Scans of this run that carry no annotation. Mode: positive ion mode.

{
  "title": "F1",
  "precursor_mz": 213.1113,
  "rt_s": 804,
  "peaks": [[213.1107,100],[130.0873,20],[129.0470,7],[133.9249,5]]
}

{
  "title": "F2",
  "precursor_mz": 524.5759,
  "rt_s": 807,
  "peaks": [[524.5827,100],[282.3147,38],[190.8996,35],[492.5455,27],[208.9077,18],[283.3228,18],[254.2779,17],[82.9465,16],[522.6002,15],[269.3130,15],[184.8893,12],[255.1326,9],[503.0289,9],[80.9502,9],[353.8960,9],[358.7939,9],[221.9906,8],[90.9785,8],[464.5256,8],[473.1306,7],[226.2454,7],[240.2776,7]]
}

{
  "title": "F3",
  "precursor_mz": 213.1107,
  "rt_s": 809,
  "peaks": [[213.1136,100],[146.0105,11],[194.1213,8],[130.0831,5]]
}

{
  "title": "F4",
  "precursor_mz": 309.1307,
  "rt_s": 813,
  "peaks": [[176.0234,100],[175.0350,54],[184.8779,54],[262.0426,51],[159.9665,49],[252.9161,42],[80.9508,37],[82.9438,33],[307.1596,30],[307.2473,30]]
}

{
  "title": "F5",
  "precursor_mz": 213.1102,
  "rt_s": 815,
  "peaks": [[213.1123,100],[160.0966,14],[149.9499,10],[130.0858,9]]
}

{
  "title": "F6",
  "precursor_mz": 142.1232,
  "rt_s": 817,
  "peaks": [[142.1238,100],[114.1328,20],[134.9799,10]]
}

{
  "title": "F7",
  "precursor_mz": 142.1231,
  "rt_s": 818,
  "peaks": [[142.1227,100],[114.1328,28],[118.9688,10],[120.9577,9],[113.9554,4]]
}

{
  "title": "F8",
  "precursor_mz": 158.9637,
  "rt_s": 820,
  "peaks": [[90.9773,100],[158.9659,7],[91.9811,5]]
}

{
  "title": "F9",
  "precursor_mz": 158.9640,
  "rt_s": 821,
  "peaks": [[90.9782,100],[135.9695,5],[158.9620,4]]
}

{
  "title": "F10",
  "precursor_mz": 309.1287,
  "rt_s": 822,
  "peaks": [[309.1274,100],[80.9505,30],[204.9861,19],[155.0526,15],[231.0482,14],[242.8483,13],[307.2234,13],[90.9807,13],[189.0914,12],[193.1176,10],[194.0524,10],[95.9835,10],[162.0764,9],[140.9082,9],[179.0650,8],[151.0988,6],[260.8941,5]]
}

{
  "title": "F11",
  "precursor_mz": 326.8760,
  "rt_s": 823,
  "peaks": [[90.9767,100],[158.9658,65],[261.8893,36],[263.8874,29],[279.9037,27],[325.1586,19],[245.8792,17],[279.2416,15],[262.8908,14],[217.9067,13],[243.8860,13],[263.8366,12],[135.0027,12],[286.9138,11],[286.9940,11],[325.0804,11],[325.1321,10],[117.0559,10],[118.9699,10],[325.2820,9],[228.8946,8],[199.8938,8]]
}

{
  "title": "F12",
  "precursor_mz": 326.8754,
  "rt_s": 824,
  "peaks": [[90.9768,100],[158.9636,70],[261.8933,20],[235.8997,16],[325.2065,16],[258.8833,11],[243.8916,11],[184.1382,9],[212.0387,8],[190.9037,8],[233.8859,8],[311.2679,8],[321.2437,8],[271.1125,7],[279.9006,7],[282.1559,7],[135.0087,7],[190.0170,7],[262.8875,7],[146.9850,7],[259.8922,6],[260.9070,6]]
}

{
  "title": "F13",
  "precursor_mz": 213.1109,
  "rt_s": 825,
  "peaks": [[213.1090,100],[133.0712,16],[148.9241,10],[138.0855,7],[129.0489,4]]
}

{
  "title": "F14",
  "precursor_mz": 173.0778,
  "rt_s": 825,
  "peaks": [[173.0797,100],[130.0653,12],[144.9867,7],[131.0794,6],[126.0919,5],[84.0807,5],[128.1102,5],[134.0722,5],[158.0749,5],[132.1004,4],[114.0600,4]]
}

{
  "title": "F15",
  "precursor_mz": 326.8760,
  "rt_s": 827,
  "peaks": [[90.9775,100],[158.9632,82],[256.9563,21],[279.9066,20],[162.0568,18],[190.8957,18],[261.9003,17],[284.9116,17],[263.8961,15],[210.8844,14],[280.9037,13],[87.0413,13],[238.8885,12],[245.8820,9],[248.8938,9],[281.9017,9],[286.9756,9],[235.8978,9],[258.9278,9],[217.8769,9],[218.1042,8],[158.9073,7]]
}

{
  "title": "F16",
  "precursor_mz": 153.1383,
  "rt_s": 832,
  "peaks": [[153.1384,100],[111.0919,10]]
}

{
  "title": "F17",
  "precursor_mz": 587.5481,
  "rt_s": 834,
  "peaks": [[587.5500,100],[585.2388,3],[303.9945,3],[243.0883,2],[87.0598,2],[585.5601,2],[191.0289,2],[120.9884,2],[208.9127,2],[80.9468,2],[518.9503,2],[284.8023,2],[286.9720,2],[319.2512,2],[377.2592,2],[190.8897,2],[217.0847,2],[366.9715,2],[531.3604,2],[202.8968,1],[258.8777,1],[158.0224,1]]
}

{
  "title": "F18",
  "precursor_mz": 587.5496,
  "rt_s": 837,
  "peaks": [[587.5499,100],[226.9507,2],[297.0184,2],[405.1675,2],[584.4098,2],[230.0879,2],[138.9054,2],[326.2178,2],[422.9993,2],[547.9588,1],[223.0648,1],[227.9451,1],[273.9781,1],[199.1123,1],[584.9718,1],[170.0300,1],[352.8931,1],[386.2339,1],[159.1219,1],[254.1008,1],[368.9940,1],[515.2751,1]]
}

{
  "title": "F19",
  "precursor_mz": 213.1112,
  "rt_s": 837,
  "peaks": [[213.1111,100],[209.8273,13]]
}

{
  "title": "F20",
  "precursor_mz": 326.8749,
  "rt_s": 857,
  "peaks": [[158.9633,100],[90.9782,70],[261.8930,23],[279.8975,16],[260.9377,13],[160.9594,10],[324.1949,10],[187.9880,9],[245.8755,9],[259.1053,8],[325.1959,8],[215.8873,8],[241.9059,8],[280.9082,8],[213.1160,8],[135.0029,7],[154.0270,7],[192.0726,7],[208.9124,7],[261.1042,7],[281.8917,7],[82.9451,6]]
}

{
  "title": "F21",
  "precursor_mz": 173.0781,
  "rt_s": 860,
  "peaks": [[173.0779,100],[130.0638,11],[131.0611,9],[159.0665,6],[145.0851,6]]
}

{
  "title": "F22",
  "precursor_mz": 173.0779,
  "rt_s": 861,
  "peaks": [[173.0770,100],[130.0601,8],[112.0850,7]]
}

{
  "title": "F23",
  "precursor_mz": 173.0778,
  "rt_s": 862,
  "peaks": [[173.0783,100],[151.9391,6]]
}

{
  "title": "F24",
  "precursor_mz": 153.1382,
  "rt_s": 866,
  "peaks": [[153.1390,100],[135.0889,5]]
}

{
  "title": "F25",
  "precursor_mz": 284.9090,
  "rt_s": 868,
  "peaks": [[216.9191,100],[90.9765,26],[281.9001,23],[261.8914,22],[283.2204,17],[114.8944,16],[216.1441,15],[115.9642,13],[210.9191,12],[174.1257,11],[218.9210,11],[117.9604,10],[233.9085,10],[243.1155,10],[263.8589,10],[170.0334,9],[217.0858,9],[215.0964,8],[259.1631,8],[223.1664,8],[254.9105,8],[243.8816,7]]
}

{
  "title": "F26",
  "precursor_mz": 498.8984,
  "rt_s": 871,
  "peaks": [[226.9497,100],[362.9215,32],[158.9642,25],[90.9772,21],[298.9728,10],[101.0689,9],[430.9098,8],[252.8732,7],[496.5752,7],[91.9784,5],[388.8550,4],[184.0280,4],[244.9395,4]]
}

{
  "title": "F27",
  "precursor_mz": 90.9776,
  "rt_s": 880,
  "peaks": [[88.0051,100],[90.9783,21]]
}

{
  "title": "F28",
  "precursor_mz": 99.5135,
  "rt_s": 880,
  "peaks": [[97.0106,100],[88.0059,66],[98.0075,33],[92.9532,7],[95.9210,7],[87.0048,6],[79.0007,5],[84.0000,4],[97.0594,4]]
}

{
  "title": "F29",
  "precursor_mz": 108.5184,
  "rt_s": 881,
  "peaks": [[87.0049,100],[98.0152,84],[96.0101,74],[97.0115,43],[86.0085,30],[95.0127,22],[85.0081,20],[106.0148,16],[90.9968,14],[89.0079,13],[105.0142,12],[79.0014,11],[99.0123,11],[107.0052,11],[77.0036,8],[104.0171,8],[88.0060,8],[81.9388,7],[99.9459,7]]
}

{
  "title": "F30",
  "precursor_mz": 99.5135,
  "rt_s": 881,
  "peaks": [[97.0107,100],[96.0104,40],[87.0055,39],[88.0057,25],[98.0102,12],[79.0006,8],[78.0000,6]]
}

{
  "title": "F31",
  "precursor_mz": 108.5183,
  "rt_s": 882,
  "peaks": [[87.0055,100],[96.0105,77],[98.0154,47],[86.0090,35],[95.0122,23],[105.0162,15],[78.0006,12],[97.0106,9],[99.9512,5],[83.0004,5]]
}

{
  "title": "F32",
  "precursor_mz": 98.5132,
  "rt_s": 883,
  "peaks": [[87.0060,100],[96.0110,59],[97.0106,21],[86.0091,11],[78.0018,7],[88.0051,5]]
}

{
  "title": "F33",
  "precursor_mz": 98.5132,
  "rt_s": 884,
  "peaks": [[87.0052,100],[96.0102,99],[97.0107,15],[95.0128,14],[90.9491,8],[88.0045,8],[78.0004,6],[95.9835,6],[86.0100,4]]
}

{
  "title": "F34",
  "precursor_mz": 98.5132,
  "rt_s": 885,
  "peaks": [[87.0060,100],[96.0103,73],[97.0112,15],[86.0087,11],[78.0018,8],[90.9500,5],[88.0044,4]]
}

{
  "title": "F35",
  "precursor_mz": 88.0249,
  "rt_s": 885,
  "peaks": [[86.0087,100],[78.0000,55]]
}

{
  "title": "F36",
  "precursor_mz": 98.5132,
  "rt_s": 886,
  "peaks": [[87.0059,100],[96.0107,80],[86.0082,13],[95.0123,7]]
}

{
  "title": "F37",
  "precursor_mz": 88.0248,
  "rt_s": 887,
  "peaks": [[86.0123,100],[84.0174,55],[77.9997,53]]
}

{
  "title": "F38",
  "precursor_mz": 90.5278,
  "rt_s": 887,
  "peaks": [[87.0053,100],[88.0250,20],[79.0205,17],[78.0005,8],[88.0059,5]]
}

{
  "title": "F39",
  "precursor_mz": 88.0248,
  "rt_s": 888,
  "peaks": [[86.0073,100],[78.0008,31],[85.0137,30],[86.0245,17]]
}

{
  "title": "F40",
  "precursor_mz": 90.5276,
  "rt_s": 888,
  "peaks": [[87.0058,100],[88.0249,12],[78.0004,7],[79.0198,6],[88.0063,6]]
}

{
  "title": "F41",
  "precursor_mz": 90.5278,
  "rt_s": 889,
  "peaks": [[87.0057,100],[88.0250,7]]
}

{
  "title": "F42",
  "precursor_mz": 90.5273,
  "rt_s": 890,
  "peaks": [[87.0060,100],[88.0235,8]]
}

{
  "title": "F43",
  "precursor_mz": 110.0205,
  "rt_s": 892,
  "peaks": [[87.0058,100],[96.0105,73],[99.0138,28],[86.0074,10],[105.0153,8],[78.0009,7],[98.0148,6],[99.9490,6],[110.0238,4]]
}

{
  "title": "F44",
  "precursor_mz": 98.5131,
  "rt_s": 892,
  "peaks": [[87.0058,100],[96.0104,87],[86.0082,13],[78.0003,10],[95.0141,8],[90.9490,4]]
}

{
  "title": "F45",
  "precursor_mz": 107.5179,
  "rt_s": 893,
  "peaks": [[93.0218,100],[86.0077,62],[84.0177,32],[95.0368,13],[95.0152,12],[105.0129,11],[96.0091,10],[104.0139,8]]
}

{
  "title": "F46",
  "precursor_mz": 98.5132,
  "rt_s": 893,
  "peaks": [[96.0104,100],[87.0056,93],[77.9999,14],[86.0072,7],[95.0128,5],[97.0107,5]]
}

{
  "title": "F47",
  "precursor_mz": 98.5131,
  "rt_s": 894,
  "peaks": [[96.0106,100],[87.0059,70],[78.0018,6],[86.0093,6],[95.0146,5],[97.0119,5]]
}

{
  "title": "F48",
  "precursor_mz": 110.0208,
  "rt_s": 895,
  "peaks": [[87.0057,100],[96.0103,75],[99.0149,33],[95.0131,12],[78.0010,9],[86.0084,8],[105.0157,7],[98.0157,6],[99.9484,6],[108.0198,4]]
}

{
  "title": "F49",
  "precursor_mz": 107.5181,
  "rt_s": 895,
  "peaks": [[86.0094,100],[78.0325,49],[84.0179,45],[98.0171,38],[95.0124,35],[96.0253,30],[104.9985,27],[93.0216,24],[104.0178,23],[105.0336,22]]
}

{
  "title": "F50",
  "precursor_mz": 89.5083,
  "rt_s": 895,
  "peaks": [[87.0056,100],[86.0079,14],[78.0007,6]]
}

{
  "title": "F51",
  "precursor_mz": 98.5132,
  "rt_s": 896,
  "peaks": [[87.0060,100],[96.0105,84],[95.0127,10],[90.9481,9],[78.0029,5],[86.0100,4]]
}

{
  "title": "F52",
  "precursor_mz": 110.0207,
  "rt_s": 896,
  "peaks": [[87.0057,100],[96.0103,79],[99.0144,43],[78.0023,13],[86.0088,11],[105.0148,10],[95.0126,8],[98.0158,8],[90.9479,7],[99.9474,4]]
}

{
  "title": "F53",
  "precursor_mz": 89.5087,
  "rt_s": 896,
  "peaks": [[87.0055,100],[86.0080,13],[78.0005,7]]
}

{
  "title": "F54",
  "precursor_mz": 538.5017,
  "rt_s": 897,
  "peaks": [[510.0015,100],[519.0076,59],[498.4931,40],[519.5086,28],[507.5081,27],[442.9881,26],[327.1583,24],[462.0912,23],[500.9998,23],[494.9709,19],[527.0043,19],[516.5220,18],[508.3321,17],[498.0648,17],[375.9122,16],[470.8768,16],[504.6570,16],[507.3491,16],[471.9872,15],[474.6927,15],[485.5620,15],[355.1121,15]]
}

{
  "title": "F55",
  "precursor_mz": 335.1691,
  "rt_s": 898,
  "peaks": [[335.1671,100],[180.8887,29],[256.0755,24],[299.8548,20],[286.8737,18],[333.1645,18],[278.0998,18],[151.0223,17],[311.1268,17],[200.8755,16],[209.0464,15],[128.9838,15],[301.6762,15],[290.1235,14],[141.9881,14],[97.9892,13],[171.0082,13],[163.1381,13],[246.8525,13],[288.8148,13],[110.9763,12],[205.8646,12]]
}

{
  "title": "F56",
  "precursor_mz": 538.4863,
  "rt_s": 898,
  "peaks": [[507.4987,100],[498.4944,55],[510.0114,18],[513.6690,14],[493.1200,14],[508.0129,14],[247.9423,12],[270.8505,11],[321.9249,11],[95.0131,11],[467.5195,11],[248.9216,10],[337.2101,10],[495.1223,10],[431.9410,10],[269.8521,10],[317.8364,10],[317.7516,9],[485.9589,9],[528.0007,9],[465.2780,9],[490.1009,9]]
}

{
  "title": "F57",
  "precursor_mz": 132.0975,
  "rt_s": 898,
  "peaks": [[90.9494,100],[86.0981,54],[113.9636,47],[130.0881,31],[100.9458,27],[108.9570,21],[121.0344,16],[88.9583,15],[106.0157,13],[81.9550,12],[115.9628,12],[80.0291,11],[88.9995,11],[87.0051,11],[108.0112,10],[97.0105,10],[101.0123,10],[88.0056,9],[114.9621,9],[98.0103,8],[111.9721,8],[129.9782,8]]
}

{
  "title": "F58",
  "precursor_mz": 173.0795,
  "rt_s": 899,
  "peaks": [[173.0774,100],[131.9317,44],[149.9413,38],[132.9606,36],[171.0635,30],[90.9483,27],[149.9641,25],[155.9733,24],[132.0034,22],[148.0166,22],[122.0183,21],[150.0145,21],[130.0082,20],[88.9554,17],[148.9715,16],[118.9735,16],[92.9013,15],[125.9632,15],[130.0617,13],[159.9702,13],[130.9702,12],[171.0041,11]]
}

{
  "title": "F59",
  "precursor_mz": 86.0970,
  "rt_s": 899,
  "peaks": [[84.0821,100]]
}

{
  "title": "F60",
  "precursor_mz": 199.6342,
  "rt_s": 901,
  "peaks": [[176.9702,100],[158.9607,95],[114.9724,41],[195.9660,28],[177.9529,27],[128.9496,27],[74.9545,21],[175.9818,18],[116.9472,16],[153.9563,15],[159.9653,15],[118.9375,14],[157.9766,14],[112.9765,12],[125.9646,12],[136.9561,11],[176.0103,11],[131.9727,10],[156.9573,9],[187.1101,9],[89.9399,9],[149.1313,8]]
}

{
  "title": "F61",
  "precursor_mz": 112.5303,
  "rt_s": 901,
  "peaks": [[97.0109,100],[90.9489,89],[87.0067,65],[106.0149,44],[88.0075,36],[96.0097,28],[98.0083,25],[99.0132,21],[99.9491,20],[100.9458,14],[107.0150,13],[108.9590,11],[79.0013,10],[89.0045,9],[87.9918,6],[110.0170,6],[88.0362,5],[108.0155,5],[88.9521,5],[79.0203,5],[90.0027,5],[108.9915,4]]
}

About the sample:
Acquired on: maXis
Sample: run type: blank
Project: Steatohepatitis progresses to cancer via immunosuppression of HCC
